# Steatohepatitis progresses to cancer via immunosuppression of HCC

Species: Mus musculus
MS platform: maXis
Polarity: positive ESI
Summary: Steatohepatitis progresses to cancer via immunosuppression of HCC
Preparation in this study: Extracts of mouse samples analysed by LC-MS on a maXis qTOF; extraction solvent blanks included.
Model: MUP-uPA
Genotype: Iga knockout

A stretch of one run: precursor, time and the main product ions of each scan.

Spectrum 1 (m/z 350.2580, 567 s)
(95.0844, 0.108) (97.0211, 0.047) (112.0265, 0.129) (130.9996, 0.065) (151.1535, 0.044) (198.1272, 0.037) (223.0365, 0.062) (224.0590, 0.033) (231.1426, 0.080) (232.1508, 0.077) (295.1907, 0.069) (313.2123, 0.034) (329.1935, 0.042) (331.2087, 0.047) (332.2154, 0.051) (334.2978, 0.034) (348.2577, 0.087) (350.2576, 1.000).

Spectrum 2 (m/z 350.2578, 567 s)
(85.0978, 0.093) (112.0241, 0.209) (121.0310, 0.147) (130.9988, 0.212) (149.0067, 0.046) (167.0128, 0.047) (213.1042, 0.047) (223.0471, 0.077) (231.1425, 0.112) (232.1472, 0.043) (234.8785, 0.062) (295.2000, 0.097) (313.2023, 0.057) (313.2724, 0.071) (331.2126, 0.193) (333.0949, 0.044) (348.2550, 0.062) (350.2581, 1.000).

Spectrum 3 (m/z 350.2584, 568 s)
(112.0245, 0.078) (121.0297, 0.039) (130.9984, 0.091) (135.1151, 0.037) (149.0094, 0.066) (212.1352, 0.031) (223.0478, 0.200) (231.1409, 0.326) (232.1465, 0.031) (313.2065, 0.110) (313.2698, 0.045) (314.2116, 0.042) (314.2813, 0.049) (331.2088, 0.149) (331.2621, 0.033) (348.2279, 0.035) (348.2554, 0.058) (350.2595, 1.000).

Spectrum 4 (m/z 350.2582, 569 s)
(89.0548, 0.049) (97.0967, 0.038) (106.0629, 0.038) (112.0256, 0.444) (113.0296, 0.041) (121.0302, 0.102) (123.1156, 0.049) (130.9985, 0.097) (201.1727, 0.081) (223.0459, 0.246) (229.1897, 0.042) (231.1404, 0.063) (313.2137, 0.038) (331.2154, 0.265) (332.2081, 0.086) (348.0606, 0.041) (348.2619, 0.144) (350.2600, 1.000).

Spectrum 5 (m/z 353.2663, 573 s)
(97.0969, 0.063) (119.0836, 0.063) (123.1122, 0.081) (135.1133, 0.096) (149.1339, 0.071) (171.0362, 0.081) (173.0724, 0.066) (176.9816, 0.071) (193.0795, 0.081) (199.0058, 0.083) (213.0377, 0.101) (216.0373, 0.066) (253.2278, 0.071) (311.1859, 0.068) (329.1742, 0.078) (330.1539, 0.068) (331.1649, 0.083) (353.2666, 1.000).

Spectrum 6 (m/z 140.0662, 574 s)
(98.0683, 0.058) (116.9710, 0.070) (140.0665, 1.000).

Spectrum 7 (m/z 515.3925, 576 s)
(112.0258, 0.041) (121.0318, 0.044) (130.9993, 0.058) (142.0236, 0.055) (149.0107, 0.054) (223.0495, 0.088) (231.1403, 0.170) (240.1586, 0.047) (313.2024, 0.129) (331.2151, 0.107) (350.2592, 1.000) (350.7612, 0.323) (351.2598, 0.096) (359.2610, 0.082) (387.2401, 0.093) (473.2976, 0.043) (513.3551, 0.111) (515.3921, 0.232).

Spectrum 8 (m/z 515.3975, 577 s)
(112.0280, 0.042) (131.0022, 0.071) (142.0241, 0.037) (223.0484, 0.046) (231.1429, 0.229) (240.1457, 0.073) (295.1932, 0.067) (313.2043, 0.063) (331.2151, 0.129) (350.2575, 1.000) (350.7556, 0.225) (351.2623, 0.142) (352.2494, 0.036) (370.7756, 0.041) (387.2414, 0.102) (498.3636, 0.027) (513.3506, 0.092) (515.3993, 0.253).

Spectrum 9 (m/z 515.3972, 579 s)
(112.0269, 0.065) (130.9998, 0.073) (223.0493, 0.069) (231.1414, 0.128) (313.2042, 0.110) (313.2690, 0.049) (331.2176, 0.113) (341.3014, 0.041) (350.2603, 1.000) (350.7602, 0.396) (351.2602, 0.142) (352.2543, 0.063) (387.2449, 0.079) (473.3074, 0.077) (512.2961, 0.072) (512.3462, 0.044) (513.3546, 0.142) (515.4006, 0.268).

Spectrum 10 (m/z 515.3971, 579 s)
(95.0844, 0.072) (142.0215, 0.083) (221.1516, 0.046) (231.1421, 0.144) (240.1544, 0.058) (262.1508, 0.046) (295.1937, 0.100) (296.1965, 0.062) (313.2090, 0.141) (331.2121, 0.161) (350.2588, 1.000) (350.7565, 0.484) (351.2608, 0.114) (371.2848, 0.046) (387.2366, 0.117) (473.3021, 0.052) (512.2888, 0.069) (513.3669, 0.234).

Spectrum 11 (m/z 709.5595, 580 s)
(313.2719, 0.027) (353.2666, 1.000) (354.2668, 0.278) (355.2738, 0.038) (363.2646, 0.125) (363.7651, 0.044) (376.2689, 0.024) (376.7723, 0.020) (379.2082, 0.023) (379.2818, 0.989) (380.2847, 0.247) (381.2829, 0.020) (528.4003, 0.051) (541.4165, 0.042) (541.9070, 0.027) (542.4151, 0.024).

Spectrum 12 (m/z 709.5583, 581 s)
(353.2658, 1.000) (354.2696, 0.193) (355.2689, 0.027) (363.2654, 0.096) (363.7705, 0.021) (379.2818, 0.853) (380.2835, 0.180) (528.3999, 0.044) (528.9048, 0.034) (541.4112, 0.050) (541.9100, 0.040).

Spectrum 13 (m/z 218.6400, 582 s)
(82.0717, 0.091) (83.0813, 0.105) (95.0827, 0.116) (96.0868, 0.109) (97.0995, 0.210) (100.9951, 0.101) (130.9991, 0.667) (137.1183, 0.101) (149.0106, 1.000) (150.0128, 0.152) (151.0415, 0.101) (167.0234, 0.493) (177.1648, 0.127) (192.1376, 0.112) (207.1324, 0.725) (209.1227, 0.120) (216.1361, 0.177) (217.1031, 0.268).

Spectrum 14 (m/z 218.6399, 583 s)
(82.0706, 0.054) (86.9713, 0.068) (95.0838, 0.088) (111.1132, 0.068) (130.9987, 0.271) (149.0103, 0.455) (159.0278, 0.046) (160.0544, 0.066) (167.0206, 0.369) (168.0333, 0.066) (172.1284, 0.056) (177.0892, 0.056) (198.1033, 0.050) (206.0517, 0.048) (207.1348, 1.000) (216.0927, 0.060) (216.1402, 0.128) (217.1051, 0.122).

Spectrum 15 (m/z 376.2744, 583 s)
(112.0265, 0.282) (114.0252, 0.021) (130.9987, 0.142) (149.0105, 0.129) (205.0735, 0.027) (223.0479, 0.090) (244.1474, 0.071) (247.2369, 0.022) (265.2531, 0.069) (266.2537, 0.033) (270.9912, 0.026) (321.2067, 0.127) (339.2187, 0.256) (339.2859, 0.026) (340.2234, 0.055) (357.2344, 0.125) (357.3103, 0.041) (376.2734, 1.000).

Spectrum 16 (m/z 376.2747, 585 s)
(95.0821, 0.027) (112.0260, 0.253) (121.0331, 0.051) (121.1072, 0.019) (130.9981, 0.053) (149.0091, 0.044) (223.0464, 0.066) (244.1475, 0.075) (265.2545, 0.083) (266.2521, 0.028) (321.2096, 0.046) (339.2194, 0.188) (339.2964, 0.084) (352.7295, 0.020) (357.2321, 0.045) (357.2953, 0.034) (358.2327, 0.027) (376.2753, 1.000).

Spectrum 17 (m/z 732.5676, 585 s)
(244.1518, 0.042) (376.2741, 0.180) (376.7764, 0.075) (377.2738, 0.033) (379.2815, 1.000) (380.2854, 0.186) (554.4211, 0.092) (554.9231, 0.067) (555.4260, 0.026).

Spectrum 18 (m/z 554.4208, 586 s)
(112.0267, 0.165) (130.9998, 0.047) (207.1321, 0.029) (223.0449, 0.057) (244.1499, 0.264) (247.2472, 0.029) (265.2503, 0.035) (321.2093, 0.061) (322.2102, 0.027) (339.2200, 0.161) (340.2264, 0.035) (357.2245, 0.029) (376.2744, 1.000) (376.7775, 0.501) (377.2781, 0.147) (377.7712, 0.046) (378.2780, 0.037) (554.4227, 0.123).

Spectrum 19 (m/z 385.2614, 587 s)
(81.0680, 0.363) (83.0833, 0.202) (133.0375, 0.161) (149.1316, 0.177) (154.9438, 0.161) (215.1693, 0.190) (241.0230, 0.351) (252.1366, 0.190) (253.1392, 0.331) (257.0728, 0.173) (265.2565, 0.367) (337.1793, 0.294) (339.2872, 0.214) (340.2880, 0.274) (354.1905, 0.262) (355.1938, 0.298) (356.1895, 0.165) (385.2619, 1.000).

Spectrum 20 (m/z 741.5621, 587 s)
(241.0205, 0.127) (265.2518, 0.214) (355.1981, 0.087) (379.2795, 0.275) (380.2819, 0.470) (381.2851, 0.228) (384.2595, 0.282) (384.7648, 0.081) (385.2617, 1.000) (385.7626, 0.421) (386.2592, 0.345) (386.7592, 0.094) (387.2642, 0.083) (411.2162, 0.115) (413.2201, 0.218) (415.2154, 0.096) (562.4132, 0.080) (563.9062, 0.090).

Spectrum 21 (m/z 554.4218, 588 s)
(112.0260, 0.254) (149.0135, 0.036) (223.0455, 0.071) (244.1505, 0.218) (265.2595, 0.060) (276.1356, 0.031) (321.2079, 0.087) (339.2194, 0.147) (340.2259, 0.045) (357.2314, 0.055) (375.2643, 0.036) (376.2739, 1.000) (376.7733, 0.470) (377.2683, 0.066) (378.7214, 0.043) (539.3632, 0.041) (551.3342, 0.045) (554.4202, 0.168).

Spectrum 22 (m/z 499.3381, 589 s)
(112.9860, 0.021) (140.0663, 0.285) (141.0690, 0.028) (163.1469, 0.023) (164.0850, 0.025) (197.0423, 0.020) (199.1611, 0.021) (247.0792, 0.019) (319.1045, 0.028) (369.3181, 0.019) (406.1817, 0.020) (413.2148, 0.038) (441.2142, 0.038) (461.3190, 0.024) (481.3462, 0.032) (497.2759, 0.396) (497.3561, 0.055) (499.3389, 1.000).

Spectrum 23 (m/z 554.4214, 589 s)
(130.9979, 0.042) (182.0986, 0.028) (223.0467, 0.062) (244.1485, 0.319) (247.2377, 0.036) (248.2421, 0.026) (265.2505, 0.031) (339.2236, 0.171) (339.2895, 0.026) (340.2206, 0.062) (357.2245, 0.034) (376.2732, 1.000) (376.7765, 0.362) (377.2786, 0.048) (378.2705, 0.036) (395.2513, 0.032) (551.3546, 0.028) (554.4222, 0.191).

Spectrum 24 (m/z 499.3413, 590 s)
(122.0685, 0.017) (132.0121, 0.025) (140.0662, 0.233) (141.0708, 0.046) (142.0677, 0.023) (175.1132, 0.016) (233.1149, 0.016) (245.0314, 0.019) (253.0705, 0.017) (334.1536, 0.016) (347.2238, 0.016) (410.2251, 0.021) (441.1738, 0.025) (497.2093, 0.023) (497.2801, 0.378) (497.3553, 0.039) (497.4164, 0.030) (499.3390, 1.000).

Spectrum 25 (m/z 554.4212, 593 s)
(130.9983, 0.048) (149.0118, 0.048) (207.1329, 0.047) (223.0481, 0.051) (244.1502, 0.141) (321.2085, 0.094) (339.2206, 0.201) (339.2886, 0.058) (340.2252, 0.059) (357.2309, 0.063) (376.1699, 0.035) (376.2739, 1.000) (376.7751, 0.514) (377.2710, 0.048) (395.2482, 0.052) (413.2528, 0.059) (414.2640, 0.046) (554.4202, 0.287).

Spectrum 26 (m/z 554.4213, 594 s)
(109.0984, 0.034) (112.0263, 0.046) (130.9989, 0.038) (207.1328, 0.025) (244.1504, 0.129) (321.2097, 0.074) (339.2181, 0.205) (339.2919, 0.034) (340.2243, 0.038) (357.2321, 0.078) (358.2255, 0.024) (376.2739, 1.000) (376.7759, 0.424) (377.2756, 0.087) (377.7878, 0.025) (395.2440, 0.045) (413.2627, 0.030) (554.4207, 0.239).

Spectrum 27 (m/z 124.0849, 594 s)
(122.0946, 0.051) (124.0844, 1.000).

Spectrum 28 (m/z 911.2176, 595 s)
(223.0496, 0.066) (244.1522, 0.050) (321.2109, 0.057) (322.2118, 0.021) (339.2206, 0.126) (339.2855, 0.053) (340.2211, 0.023) (357.2355, 0.040) (376.2742, 1.000) (376.7759, 0.505) (377.2771, 0.147) (377.7808, 0.060) (379.2791, 0.027) (554.4233, 0.725) (554.9208, 0.524) (555.4222, 0.207) (555.9269, 0.054) (556.4231, 0.035).

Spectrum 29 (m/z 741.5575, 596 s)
(265.2512, 0.472) (337.1807, 0.212) (355.1926, 0.202) (379.2795, 0.615) (380.2829, 1.000) (381.2868, 0.935) (382.2915, 0.438) (384.2645, 0.201) (385.2602, 0.690) (385.7596, 0.218) (386.2630, 0.299) (411.2133, 0.226) (413.2202, 0.509) (562.4121, 0.276) (563.4052, 0.589) (563.9108, 0.370) (564.4048, 0.239) (564.9128, 0.305).

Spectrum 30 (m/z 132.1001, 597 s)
(86.0940, 0.830) (87.0964, 0.076) (98.0167, 0.032) (98.9837, 0.019) (100.0085, 0.035) (109.1018, 0.020) (121.0230, 0.018) (132.1012, 1.000).

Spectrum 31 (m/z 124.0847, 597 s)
(78.0299, 0.080) (124.0842, 1.000).

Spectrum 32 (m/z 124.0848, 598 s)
(96.0423, 0.048) (124.0860, 1.000).

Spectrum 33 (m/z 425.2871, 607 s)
(83.0801, 0.072) (123.1144, 0.066) (137.0966, 0.109) (140.0602, 0.058) (161.0923, 0.058) (163.1108, 0.120) (165.0914, 0.505) (187.1276, 0.062) (191.1047, 0.107) (205.1253, 0.062) (243.1365, 0.068) (253.1344, 0.058) (314.2032, 0.066) (319.1917, 0.062) (371.2899, 0.066) (377.2659, 0.060) (417.3168, 0.070) (425.2906, 1.000).

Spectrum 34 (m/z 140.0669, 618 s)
(80.9421, 0.080) (112.0698, 0.064) (114.0857, 0.051) (116.9842, 0.061) (117.9535, 0.090) (134.9840, 0.080) (138.1031, 0.112) (140.0660, 1.000).

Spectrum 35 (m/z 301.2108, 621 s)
(86.0955, 0.071) (97.1004, 0.068) (107.9637, 0.094) (208.8735, 0.061) (210.7965, 0.107) (211.1459, 0.078) (237.1346, 0.100) (239.8858, 0.094) (240.2357, 0.049) (258.2427, 0.142) (276.2596, 0.042) (299.1043, 0.058) (299.1418, 0.052) (301.2109, 1.000).

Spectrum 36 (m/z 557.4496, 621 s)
(301.2108, 1.000) (302.2119, 0.178) (426.3115, 0.032) (486.3603, 0.041) (554.3595, 0.021) (555.3762, 0.032) (555.4354, 0.027).

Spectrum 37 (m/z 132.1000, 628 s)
(86.0939, 0.680) (87.0968, 0.031) (97.0080, 0.040) (115.9616, 0.025) (120.0189, 0.039) (121.9650, 0.022) (132.0991, 1.000).

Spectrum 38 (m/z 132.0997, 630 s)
(86.0931, 0.817) (87.0948, 0.165) (111.0167, 0.127) (114.0887, 0.057) (116.9703, 0.034) (121.9674, 0.023) (132.0994, 1.000).

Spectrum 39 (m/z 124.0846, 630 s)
(123.0526, 0.045) (123.1142, 0.024) (124.0378, 0.672) (124.0860, 1.000).

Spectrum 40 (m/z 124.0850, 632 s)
(112.9506, 0.048) (115.9549, 0.036) (124.0852, 1.000).

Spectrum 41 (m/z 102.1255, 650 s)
(91.0224, 0.379) (102.1259, 1.000).

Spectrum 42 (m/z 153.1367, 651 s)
(98.8739, 0.069) (125.0861, 0.112) (141.0126, 0.112) (153.1358, 1.000).

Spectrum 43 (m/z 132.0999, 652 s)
(86.0100, 0.048) (86.0930, 0.668) (86.9719, 0.052) (92.9964, 0.039) (98.0048, 0.091) (111.0186, 0.158) (115.9601, 0.091) (117.9547, 0.052) (121.9586, 0.020) (132.0995, 1.000).

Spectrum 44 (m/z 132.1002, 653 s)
(86.0933, 0.929) (87.0953, 0.069) (89.9035, 0.054) (90.0521, 0.043) (110.0142, 0.073) (115.9641, 0.047) (118.0175, 0.060) (121.9615, 0.062) (132.0998, 1.000).

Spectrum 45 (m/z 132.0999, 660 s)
(86.0936, 1.000) (87.0989, 0.226) (97.0075, 0.073) (98.0033, 0.095) (111.0189, 0.174) (115.9595, 0.082) (120.0222, 0.071) (132.1004, 0.736).

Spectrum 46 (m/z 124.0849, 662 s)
(82.9061, 0.026) (84.0443, 0.014) (115.9585, 0.025) (116.9695, 0.032) (124.0850, 1.000).

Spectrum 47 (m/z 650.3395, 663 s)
(85.0241, 0.107) (126.0513, 0.157) (144.0632, 0.159) (186.0751, 0.183) (204.0867, 0.258) (252.2642, 0.143) (264.2672, 0.337) (265.2709, 0.143) (278.9984, 0.133) (290.0049, 0.125) (314.1077, 0.121) (320.0233, 0.103) (366.1369, 0.508) (381.0380, 0.123) (536.4947, 0.105) (647.4393, 0.278) (647.4965, 0.214) (650.3392, 1.000).

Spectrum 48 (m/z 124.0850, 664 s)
(115.9620, 0.030) (124.0850, 1.000).

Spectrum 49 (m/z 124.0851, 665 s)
(83.0587, 0.038) (115.9651, 0.014) (124.0850, 1.000).

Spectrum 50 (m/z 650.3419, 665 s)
(138.0523, 0.125) (144.0639, 0.347) (186.0741, 0.357) (204.0835, 0.245) (252.2625, 0.110) (264.2693, 0.337) (265.2723, 0.161) (271.0205, 0.102) (278.9937, 0.122) (280.9957, 0.145) (334.9977, 0.100) (366.1383, 0.283) (381.0305, 0.102) (383.0268, 0.126) (422.0583, 0.135) (647.4819, 0.104) (648.4852, 0.104) (650.3399, 1.000).

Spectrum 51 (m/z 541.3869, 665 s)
(122.0995, 0.045) (134.0520, 0.059) (147.1175, 0.045) (161.0602, 0.059) (164.1084, 0.047) (184.0699, 0.059) (191.1032, 0.060) (221.1367, 0.053) (228.1126, 0.062) (234.1212, 0.095) (262.1571, 0.098) (290.1765, 0.047) (320.2318, 0.051) (446.0965, 0.055) (522.4198, 0.057) (538.4193, 0.068) (539.3671, 0.206) (541.3890, 1.000).

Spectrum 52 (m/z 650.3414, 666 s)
(121.0976, 0.128) (138.0518, 0.128) (186.0741, 0.407) (200.9923, 0.180) (204.0853, 0.363) (252.2695, 0.117) (264.2684, 0.684) (273.2314, 0.112) (279.0011, 0.154) (280.9922, 0.151) (315.0018, 0.107) (366.1402, 0.355) (383.0256, 0.177) (422.0585, 0.245) (518.4890, 0.154) (647.4524, 0.300) (648.4269, 0.120) (650.3408, 1.000).

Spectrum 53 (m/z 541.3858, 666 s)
(89.0626, 0.071) (157.1182, 0.047) (191.1115, 0.072) (233.1736, 0.052) (234.0875, 0.081) (235.1308, 0.044) (261.1411, 0.042) (262.1448, 0.047) (283.2820, 0.103) (289.1671, 0.042) (296.8964, 0.062) (324.2440, 0.069) (354.8862, 0.042) (395.3998, 0.044) (397.7085, 0.056) (539.2996, 0.057) (539.3734, 0.158) (541.3890, 1.000).

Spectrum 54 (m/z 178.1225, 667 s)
(119.0461, 0.128) (135.9252, 0.077) (136.9002, 0.056) (138.0617, 0.044) (151.1151, 0.051) (178.1199, 1.000).

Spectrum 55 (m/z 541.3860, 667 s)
(121.0981, 0.039) (133.0828, 0.043) (135.0391, 0.052) (177.0860, 0.047) (211.1522, 0.055) (219.1002, 0.054) (234.1302, 0.066) (266.9119, 0.049) (303.3004, 0.044) (321.0546, 0.039) (341.9087, 0.047) (465.2113, 0.039) (494.3680, 0.043) (500.2883, 0.077) (523.3928, 0.061) (538.3901, 0.047) (539.3612, 0.090) (541.3897, 1.000).

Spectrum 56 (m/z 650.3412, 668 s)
(126.0510, 0.288) (144.0701, 0.234) (168.0656, 0.312) (186.0727, 0.219) (204.0799, 0.322) (236.9896, 0.415) (252.2725, 0.190) (264.2665, 1.000) (278.9969, 0.215) (320.9981, 0.224) (366.1373, 0.829) (383.0277, 0.219) (632.6393, 0.263) (641.3395, 0.219) (647.4524, 0.483) (647.4891, 0.263) (648.4713, 0.268) (650.3442, 0.590).

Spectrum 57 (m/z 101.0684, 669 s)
(91.5028, 0.063) (97.5100, 0.058) (98.0473, 0.098) (101.0682, 1.000).

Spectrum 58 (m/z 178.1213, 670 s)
(119.0450, 0.114) (120.0496, 0.032) (130.9206, 0.059) (135.9223, 0.105) (136.9195, 0.039) (153.9364, 0.082) (154.9158, 0.050) (178.1199, 1.000).

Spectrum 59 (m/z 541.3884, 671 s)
(138.0631, 0.090) (149.0947, 0.081) (191.0733, 0.108) (191.1041, 0.114) (201.1676, 0.087) (217.0851, 0.081) (220.1089, 0.090) (234.0870, 0.102) (284.2802, 0.081) (292.2012, 0.090) (300.2077, 0.111) (418.3283, 0.102) (438.6651, 0.084) (498.3639, 0.084) (519.2649, 0.099) (538.6194, 0.102) (539.3485, 0.178) (541.3840, 1.000).

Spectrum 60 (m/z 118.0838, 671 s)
(74.9311, 0.058) (94.9400, 0.054) (97.0057, 0.047) (115.0107, 0.079) (118.0837, 1.000).

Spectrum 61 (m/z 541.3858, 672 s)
(110.0323, 0.056) (140.0422, 0.045) (150.1004, 0.044) (203.1415, 0.047) (233.1173, 0.067) (234.1189, 0.053) (241.1207, 0.045) (251.1339, 0.056) (256.8833, 0.049) (373.2965, 0.058) (389.7473, 0.045) (403.3487, 0.045) (496.9739, 0.050) (506.7242, 0.047) (508.1991, 0.047) (539.2851, 0.053) (539.3711, 0.130) (541.3873, 1.000).

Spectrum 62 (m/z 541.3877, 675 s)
(142.8437, 0.028) (152.0471, 0.028) (163.0727, 0.072) (171.1188, 0.042) (175.1125, 0.026) (177.0848, 0.043) (198.1328, 0.029) (262.1518, 0.027) (263.1613, 0.025) (290.1766, 0.025) (401.7653, 0.026) (443.3401, 0.032) (527.4027, 0.045) (538.3948, 0.030) (539.2995, 0.050) (539.3528, 0.033) (539.4097, 0.033) (541.3858, 1.000).

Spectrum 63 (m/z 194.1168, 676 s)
(106.0651, 0.025) (123.1127, 0.051) (135.0431, 0.143) (136.0475, 0.086) (154.9619, 0.023) (165.0697, 0.041) (177.1675, 0.045) (194.1138, 1.000).

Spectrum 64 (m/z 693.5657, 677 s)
(86.0994, 0.037) (146.0605, 0.031) (159.1148, 0.032) (189.0115, 0.041) (208.1750, 0.032) (265.2529, 0.055) (283.2612, 0.074) (337.2588, 0.058) (353.2627, 0.049) (354.2626, 0.049) (355.2630, 0.090) (373.2795, 0.078) (374.2767, 0.031) (690.5118, 0.090) (691.4183, 0.096) (691.5131, 0.129) (691.5875, 0.053) (693.5635, 1.000).

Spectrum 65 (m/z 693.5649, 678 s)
(118.0862, 0.024) (121.0963, 0.030) (237.1708, 0.025) (273.1946, 0.027) (283.2598, 0.042) (353.2659, 0.043) (355.2371, 0.039) (355.2603, 0.051) (356.2592, 0.032) (373.2765, 0.058) (415.3443, 0.023) (544.4314, 0.023) (673.5399, 0.026) (690.5031, 0.033) (691.4163, 0.026) (691.4767, 0.041) (691.5268, 0.133) (693.5646, 1.000).

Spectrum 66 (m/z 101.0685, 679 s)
(100.0585, 0.064) (100.0740, 0.137) (100.1098, 0.056) (101.0688, 1.000).

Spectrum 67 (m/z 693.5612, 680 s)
(118.0841, 0.043) (121.9535, 0.070) (204.0853, 0.043) (208.1088, 0.043) (239.0163, 0.058) (265.2470, 0.082) (268.2671, 0.055) (283.2562, 0.062) (293.3117, 0.062) (295.1887, 0.064) (353.2617, 0.073) (355.2748, 0.064) (551.5040, 0.046) (690.2869, 0.049) (690.4902, 0.082) (691.4357, 0.159) (691.5137, 0.212) (693.5649, 1.000).

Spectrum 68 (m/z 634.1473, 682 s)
(189.0065, 0.070) (207.0278, 0.099) (209.1570, 0.080) (219.2120, 0.075) (226.0496, 0.072) (299.0812, 0.100) (300.0776, 0.089) (337.1477, 0.070) (339.2608, 0.077) (357.0668, 0.135) (358.0593, 0.072) (372.1061, 0.162) (373.0995, 0.107) (595.5283, 0.075) (631.3815, 0.140) (631.4526, 0.083) (632.4044, 0.090) (634.1503, 1.000).

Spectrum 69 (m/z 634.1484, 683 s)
(286.0074, 0.074) (287.0058, 0.127) (335.1468, 0.055) (359.0155, 0.057) (371.1074, 0.085) (372.1039, 0.079) (373.1041, 0.115) (374.0786, 0.081) (445.1210, 0.066) (446.1172, 0.061) (448.1171, 0.064) (587.4195, 0.062) (630.6296, 0.081) (631.3835, 0.085) (631.4454, 0.157) (631.6264, 0.074) (632.4087, 0.079) (634.1481, 1.000).

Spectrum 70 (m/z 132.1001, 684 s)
(86.0933, 0.654) (87.0967, 0.027) (88.0016, 0.075) (97.0097, 0.030) (100.0126, 0.030) (111.0177, 0.148) (115.9616, 0.062) (120.0102, 0.027) (121.0193, 0.031) (121.9621, 0.022) (132.0995, 1.000).

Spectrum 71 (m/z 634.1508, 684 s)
(97.0620, 0.046) (217.0369, 0.047) (223.0678, 0.064) (226.0446, 0.071) (286.0080, 0.065) (300.0611, 0.073) (352.2891, 0.047) (356.0767, 0.055) (357.0693, 0.129) (372.1044, 0.081) (373.0965, 0.111) (374.0993, 0.093) (375.0784, 0.048) (452.3406, 0.061) (585.3022, 0.050) (630.6384, 0.097) (631.5057, 0.054) (634.1512, 1.000).

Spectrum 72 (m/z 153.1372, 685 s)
(135.0255, 0.064) (136.0463, 0.119) (153.1362, 1.000).

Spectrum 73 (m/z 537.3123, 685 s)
(105.0281, 0.041) (137.0930, 0.029) (137.1326, 0.025) (138.0516, 0.031) (147.1343, 0.034) (177.1253, 0.030) (225.1929, 0.034) (257.2424, 0.032) (262.1543, 0.032) (264.2716, 0.031) (282.2804, 0.043) (283.1663, 0.029) (353.0188, 0.030) (441.2964, 0.026) (534.3815, 0.030) (535.2797, 0.043) (535.4462, 0.046) (537.3105, 1.000).

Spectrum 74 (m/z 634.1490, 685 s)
(81.0668, 0.385) (223.0641, 0.361) (225.0389, 0.385) (287.0090, 0.477) (301.0601, 0.285) (302.0570, 0.477) (335.1507, 1.000) (356.0669, 0.538) (357.0657, 0.315) (372.0994, 0.431) (373.0919, 0.992) (374.0908, 0.669) (375.0941, 0.431) (523.8629, 0.285) (630.6270, 0.377) (631.4009, 0.392) (631.4764, 0.354) (632.4199, 0.392).
